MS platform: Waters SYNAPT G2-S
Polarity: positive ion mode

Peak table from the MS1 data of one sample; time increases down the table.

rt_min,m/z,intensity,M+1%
9.59,164.931,3.7e2,-
9.59,665.518,3.7e2,-
9.59,100.076,3.1e2,-
9.59,126.078,3.0e2,-
9.59,338.108,2.4e2,-
9.64,171.100,1.4e3,-
9.64,360.244,1.1e3,-
9.64,252.876,9.0e2,-
9.64,427.305,6.6e2,-
9.64,220.112,6.1e2,-
9.64,429.261,5.0e2,-
9.64,152.023,4.2e2,-
9.64,151.098,4.2e2,-
9.64,207.110,3.7e2,-
9.64,132.989,2.5e2,-
9.72,230.248,1.1e3,-
9.72,226.159,6.7e2,-
9.72,471.331,6.4e2,-
9.72,343.223,6.2e2,-
9.72,156.043,5.8e2,-
9.72,284.817,4.2e2,-
9.72,118.066,4.1e2,-
9.72,333.149,3.2e2,-
9.72,577.245,3.1e2,-
9.72,303.104,2.9e2,-
9.72,351.154,2.9e2,-
9.78,341.246,2.2e3,-
9.78,200.863,1.8e3,-
9.78,353.266,1.6e3,-
9.78,481.314,1.2e3,-
9.78,282.222,1.2e3,-
9.78,250.179,1.0e3,-
9.78,609.359,8.9e2,-
9.78,232.896,8.7e2,-
9.78,405.173,7.9e2,-
9.78,383.276,7.4e2,-
9.78,104.072,5.2e2,-
9.78,157.084,5.0e2,-
9.78,145.106,4.9e2,-
9.78,162.113,3.7e2,-
9.78,362.763,3.5e2,-
9.78,310.835,3.0e2,-
9.78,347.131,3.0e2,-
9.86,677.477,1.3e3,-
9.86,320.864,9.5e2,-
9.86,495.331,4.7e2,-
9.86,136.088,4.6e2,-
9.86,216.128,4.4e2,-
9.86,457.276,4.3e2,-
9.86,449.198,4.3e2,-
9.86,430.243,3.5e2,-
9.86,608.787,3.0e2,-
9.86,204.125,2.7e2,-
9.86,377.177,2.5e2,-
9.86,349.180,2.3e2,-
9.92,361.147,1.3e3,-
9.92,258.279,6.6e2,-
9.92,336.838,6.3e2,-
9.92,114.092,3.9e2,-
9.92,304.300,3.9e2,-
9.92,153.103,3.7e2,-
9.92,719.517,2.9e2,-
9.92,191.130,2.8e2,-
9.92,144.928,2.4e2,-
10.00,261.110,1.8e3,21
10.00,268.850,8.3e2,-
10.00,718.835,4.9e2,-
10.00,193.132,4.1e2,-
10.00,781.149,3.9e2,-
10.00,780.149,3.9e2,-
10.00,178.134,3.6e2,-
10.00,259.152,3.6e2,-
10.00,338.341,3.3e2,-
10.00,456.838,3.2e2,-
10.00,533.220,3.0e2,-
10.00,370.868,3.0e2,-
10.00,258.140,3.0e2,-
10.00,188.118,3.0e2,-
10.06,166.084,2.6e3,16
10.06,301.075,1.7e3,-
10.06,466.318,1.4e3,-
10.06,199.181,1.4e3,-
10.06,176.119,1.1e3,-
10.06,261.131,9.9e2,-
10.06,332.331,9.9e2,-
10.06,236.168,9.5e2,-
10.06,162.103,9.1e2,-
10.06,289.124,8.7e2,-
10.06,343.131,8.3e2,-
10.06,187.095,7.3e2,-
10.06,245.137,6.1e2,-
10.06,231.121,5.4e2,-
10.06,317.138,3.9e2,-
10.06,113.965,3.8e2,-
10.06,329.191,3.7e2,-
10.06,399.251,3.6e2,-
10.06,336.127,3.3e2,-
10.06,373.234,3.2e2,-
10.06,261.146,3.2e2,-
10.06,178.097,3.0e2,-
10.06,193.130,2.8e2,-
10.06,218.138,2.6e2,-
10.06,126.067,2.6e2,-
10.11,245.099,1.1e3,-
10.11,758.221,6.3e2,71
10.11,379.113,5.1e2,-
10.11,175.132,4.5e2,-
10.11,251.126,4.2e2,-
10.11,150.129,4.1e2,-
10.11,284.823,3.2e2,-
10.11,308.207,3.1e2,-
10.11,787.583,3.1e2,-
10.11,120.081,3.0e2,-
10.11,684.203,2.7e2,-
10.11,163.123,2.7e2,-
10.11,428.372,2.6e2,-
10.11,241.104,2.4e2,-
10.19,311.126,3.0e3,12
10.19,327.101,1.3e3,-
10.19,284.294,8.3e2,-
10.19,239.089,5.8e2,-
10.19,385.232,4.1e2,-
10.19,133.077,4.0e2,-
10.19,207.097,3.1e2,-
10.19,786.826,3.0e2,-
10.19,156.080,2.9e2,-
10.19,761.216,1.9e2,-
10.25,495.338,1.7e3,24
10.25,471.364,1.2e3,-
10.25,383.314,8.0e2,-
10.25,427.340,7.5e2,-
10.25,779.151,6.5e2,-
10.25,285.132,5.0e2,-
10.25,347.130,2.9e2,-
10.25,489.194,2.9e2,-
10.25,177.103,2.0e2,-
10.33,171.150,1.9e3,-
10.33,135.003,7.7e2,-
10.33,285.204,5.6e2,-
10.33,368.874,5.4e2,-
10.33,229.105,4.5e2,-
10.33,846.703,2.8e2,-
10.33,404.826,2.7e2,-
10.39,123.092,1.5e3,-
10.39,271.154,7.2e2,-
10.39,349.270,4.8e2,-
10.39,229.069,4.7e2,-
10.39,167.091,4.4e2,-
10.39,231.252,3.6e2,-
10.39,150.091,3.3e2,-
10.39,488.871,3.1e2,-
10.39,299.182,3.1e2,-
10.39,353.209,2.8e2,-
10.47,182.058,9.3e2,-
10.47,504.845,4.9e2,-
10.47,540.798,3.8e2,-
10.47,359.203,3.3e2,-
10.47,272.153,3.2e2,-
10.47,179.119,3.2e2,-
10.47,273.132,3.1e2,-
10.47,465.174,2.9e2,-
10.47,190.134,2.4e2,-
10.47,136.076,2.4e2,-
10.47,184.114,2.3e2,-
10.52,524.359,2.7e3,41
10.52,273.094,1.6e3,-
10.52,109.077,8.2e2,-
10.52,530.845,5.5e2,-
10.52,149.108,4.4e2,-
10.52,656.793,2.8e2,-
10.52,373.228,2.6e2,-
10.52,621.272,2.2e2,-
10.58,259.115,5.0e2,-
10.58,705.512,4.2e2,-
10.58,472.811,3.8e2,-
10.58,126.088,3.5e2,-
10.58,608.785,3.3e2,-
10.58,100.076,2.9e2,-
10.66,317.121,1.9e3,-
10.66,315.178,1.0e3,-
10.66,301.162,8.9e2,-
10.66,666.823,4.8e2,-
10.66,113.071,2.0e2,-
10.72,174.128,1.0e3,-
10.72,566.881,3.4e2,-
10.72,165.138,2.9e2,-
10.80,553.381,1.6e3,-
10.80,137.108,9.0e2,-
10.80,293.172,5.5e2,-
10.80,761.574,4.8e2,-
10.80,302.079,4.5e2,-
10.80,270.977,4.0e2,-
10.80,691.493,3.8e2,-
10.80,308.209,3.7e2,-
10.80,634.881,2.8e2,-
10.80,305.156,2.6e2,-
10.80,155.155,2.6e2,-
10.80,808.736,1.9e2,-
10.80,163.087,1.9e2,-
10.86,179.064,1.3e3,-
10.86,582.860,6.6e2,-
10.86,354.285,6.5e2,-
10.86,103.076,6.1e2,-
10.86,172.112,3.9e2,-
10.86,702.861,3.8e2,-
10.86,533.219,3.2e2,-
10.86,168.114,3.1e2,-
10.93,498.899,5.7e2,-
10.93,135.092,3.8e2,-
10.93,172.153,3.3e2,-
10.93,692.834,3.1e2,-
10.93,437.204,3.1e2,-
10.93,388.393,2.7e2,-
10.93,464.859,2.6e2,-
10.93,271.116,2.6e2,-
10.93,126.078,2.3e2,-
10.93,345.189,2.0e2,-
10.93,685.204,2.0e2,-
10.99,144.081,7.6e2,-
10.99,650.848,7.2e2,-
10.99,151.123,5.7e2,-
10.99,164.118,5.5e2,-
10.99,537.355,3.6e2,-
10.99,132.080,3.5e2,-
10.99,167.092,3.0e2,-
10.99,347.132,3.0e2,-
10.99,426.827,2.8e2,-
10.99,262.116,2.7e2,-
10.99,362.151,2.5e2,-
10.99,818.771,2.5e2,-
10.99,329.157,2.4e2,-
10.99,401.141,2.4e2,-
10.99,399.251,2.4e2,-
10.99,356.191,2.3e2,-
11.05,582.402,1.7e3,53
11.05,243.121,1.1e3,-
11.05,150.128,5.1e2,-
11.05,245.136,4.6e2,-
11.05,370.868,4.3e2,-
11.05,175.085,4.2e2,-
11.05,360.363,3.9e2,-
11.05,402.357,3.9e2,-
11.05,153.114,3.6e2,-
11.05,834.745,3.5e2,-
11.05,178.136,3.5e2,-
11.05,354.896,3.3e2,-
11.05,404.825,3.2e2,-
11.05,388.849,3.0e2,-
11.05,624.848,2.9e2,-
11.05,128.954,2.6e2,-
11.05,279.192,2.3e2,-
11.13,441.298,3.0e3,27
11.13,457.271,2.6e3,33
11.13,195.123,4.4e2,-
11.13,150.977,4.0e2,-
11.13,167.118,3.9e2,-
11.13,178.134,3.8e2,-
11.13,167.080,3.6e2,-
11.13,556.859,3.1e2,-
11.13,256.264,3.0e2,-
11.13,207.126,2.7e2,-
11.13,180.102,2.6e2,-
11.19,375.214,1.1e3,-
11.19,394.876,1.0e3,-
11.19,110.072,8.6e2,-
11.19,215.089,7.6e2,-
11.19,152.119,6.5e2,-
11.19,290.074,4.6e2,-
11.19,229.069,4.5e2,-
11.19,343.171,4.3e2,-
11.19,326.884,4.2e2,-
11.19,191.129,3.6e2,-
11.19,226.157,3.6e2,-
11.19,120.082,3.3e2,-
11.19,817.667,2.8e2,-
11.19,698.774,2.2e2,-
11.19,259.080,2.0e2,-
11.26,257.136,1.4e3,-
11.26,666.820,6.0e2,-
11.26,153.103,3.8e2,-
11.26,359.202,3.3e2,-
11.26,207.097,3.3e2,-
11.26,463.876,2.4e2,-
11.32,213.146,9.5e2,-
11.32,125.091,8.8e2,-
11.32,608.944,8.2e2,-
11.32,611.927,7.9e2,-
11.32,136.022,5.6e2,-
11.32,180.113,5.3e2,-
11.32,802.797,4.9e2,-
11.32,336.128,2.9e2,-
11.40,122.097,1.6e3,-
11.40,271.152,9.0e2,-
11.40,136.113,8.1e2,-
11.40,354.287,8.0e2,-
11.40,166.109,4.8e2,-
11.40,530.850,4.6e2,-
11.40,614.811,3.0e2,-
11.40,488.872,2.9e2,-
11.40,121.077,2.6e2,-
11.40,126.092,2.4e2,-
11.40,203.129,2.4e2,-
11.46,201.074,1.2e3,-
11.46,327.227,3.2e2,-
11.46,546.819,2.9e2,-
11.46,702.869,2.7e2,-
11.46,471.287,2.5e2,-
11.46,144.928,2.3e2,-
11.46,264.844,2.3e2,-
11.52,218.109,7.5e2,-
11.52,313.161,4.1e2,-
11.52,682.798,3.8e2,-
11.52,262.113,3.3e2,-
11.52,190.134,2.9e2,-
11.52,259.095,2.4e2,-
11.52,388.393,1.9e2,-
11.59,331.209,8.0e2,-
11.59,258.279,5.7e2,-
11.59,144.082,5.0e2,-
11.59,244.923,4.6e2,-
11.59,274.171,4.3e2,-
11.59,260.897,3.3e2,-
11.59,118.066,2.7e2,-
11.59,173.109,1.8e2,-
11.65,640.442,7.5e2,-
11.65,498.901,7.2e2,-
11.65,139.098,4.8e2,-
11.65,175.098,3.9e2,-
11.65,400.218,3.4e2,-
11.65,164.107,2.8e2,-
11.65,444.244,2.8e2,-
11.65,422.881,2.5e2,-
11.65,249.047,2.5e2,-
11.65,533.221,2.4e2,-
11.65,844.781,2.2e2,-
11.65,177.102,1.9e2,-
11.73,245.100,1.2e3,-
11.73,216.129,5.7e2,-
11.73,201.111,5.1e2,-
11.73,189.114,5.0e2,-
11.73,750.784,4.8e2,-
11.73,786.820,4.5e2,-
11.73,367.153,4.0e2,-
11.73,151.098,3.7e2,-
11.73,430.244,3.3e2,-
11.73,221.115,3.1e2,-
11.73,369.297,3.0e2,-
11.73,286.951,2.8e2,-
11.73,349.184,2.6e2,-
11.73,149.072,2.1e2,-
11.73,522.820,1.8e2,-
11.73,249.109,1.7e2,-
11.79,125.083,2.7e3,-
11.79,158.097,1.2e3,-
11.79,174.103,4.2e2,-
11.79,383.127,3.5e2,-
11.79,107.062,3.4e2,-
11.79,161.108,3.4e2,-
11.79,188.127,2.1e2,-
11.79,399.245,1.5e2,-
11.87,271.188,8.7e2,-
11.87,207.112,4.1e2,-
11.87,350.254,3.8e2,-
11.87,250.867,3.6e2,-
11.87,273.132,3.5e2,-
11.87,292.072,2.9e2,-
11.87,199.096,2.7e2,-
11.87,199.126,2.1e2,-
11.87,152.022,2.0e2,-
11.87,447.901,1.9e2,-
11.92,485.302,6.9e2,-
11.92,333.094,5.1e2,-
11.92,156.082,3.8e2,-
11.92,353.208,3.0e2,-
11.92,259.154,3.0e2,-
11.92,705.508,2.8e2,-
11.92,470.332,2.2e2,-
11.98,149.083,5.3e2,-
11.98,761.568,4.8e2,-
11.98,463.873,4.1e2,-
11.98,126.087,3.6e2,-
11.98,656.794,3.6e2,-
11.98,318.125,3.3e2,-
11.98,194.130,3.1e2,-
11.98,155.155,2.8e2,-
11.98,163.124,2.8e2,-
11.98,154.098,2.7e2,-
12.06,357.147,1.4e3,-
12.06,111.092,9.3e2,-
12.06,150.103,8.2e2,-
12.06,175.133,6.3e2,-
12.06,358.150,5.7e2,-
12.06,425.135,3.9e2,-
12.06,262.181,3.6e2,-
12.06,241.177,3.4e2,-
12.06,702.862,3.2e2,-
12.06,188.118,2.9e2,-
12.06,787.590,2.6e2,-
12.12,304.301,6.2e2,-
12.12,377.121,4.8e2,-
